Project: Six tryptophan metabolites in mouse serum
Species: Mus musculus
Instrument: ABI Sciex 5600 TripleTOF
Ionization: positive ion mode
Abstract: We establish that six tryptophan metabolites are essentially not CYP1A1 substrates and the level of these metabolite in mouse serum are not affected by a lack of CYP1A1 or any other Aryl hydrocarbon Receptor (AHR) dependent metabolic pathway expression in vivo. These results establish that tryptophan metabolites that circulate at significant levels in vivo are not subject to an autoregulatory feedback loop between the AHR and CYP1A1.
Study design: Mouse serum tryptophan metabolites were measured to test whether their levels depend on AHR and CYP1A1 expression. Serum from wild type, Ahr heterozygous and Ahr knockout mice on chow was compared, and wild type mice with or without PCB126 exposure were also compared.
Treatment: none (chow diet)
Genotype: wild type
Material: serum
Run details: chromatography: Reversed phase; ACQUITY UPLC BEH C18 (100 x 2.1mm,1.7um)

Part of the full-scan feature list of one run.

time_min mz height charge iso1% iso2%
10.58 983.792 3.7e2 - - -
10.58 981.226 2.9e2 - - -
10.58 879.513 2.6e2 - - -
10.58 236.165 1.4e2 - - -
10.62 973.469 1.1e3 - - -
10.62 973.908 5.5e2 3 136 -
10.62 980.572 4.2e2 - - -
10.62 983.350 3.5e2 - - -
10.62 877.317 3.3e2 - - -
10.62 812.412 3.2e2 - - -
10.62 876.223 3.1e2 - - -
10.62 989.140 2.9e2 - - -
10.62 979.347 2.6e2 3 179 -
10.62 989.022 2.5e2 - - -
10.66 974.464 1.1e3 3 98 -
10.66 971.469 9.7e2 - - -
10.66 974.351 9.2e2 3 97 -
10.66 874.024 8.2e2 - - -
10.66 973.579 7.3e2 - - -
10.66 874.125 6.5e2 - - -
10.66 971.581 6.2e2 - - -
10.66 874.225 5.9e2 - - -
10.66 877.018 4.3e2 2 71 -
10.66 877.418 3.6e2 - - -
10.66 980.906 3.4e2 - - -
10.66 971.804 3.3e2 - - -
10.66 877.118 3.2e2 - - -
10.75 296.233 1.2e3 - - -
10.75 383.202 9.5e2 - - -
10.79 973.149 1.0e3 - - -
10.79 807.574 8.2e2 - - -
10.79 471.308 7.4e2 - - -
10.84 758.563 1.0e3 - - -
10.84 158.960 8.3e2 - - -
10.84 89.939 1.4e2 - - -
10.92 945.567 1.0e3 - - -
10.92 984.243 9.5e2 3 244 -
10.92 981.586 6.8e2 - - -
10.92 353.229 5.3e2 - - -
10.92 808.569 2.3e2 - - -
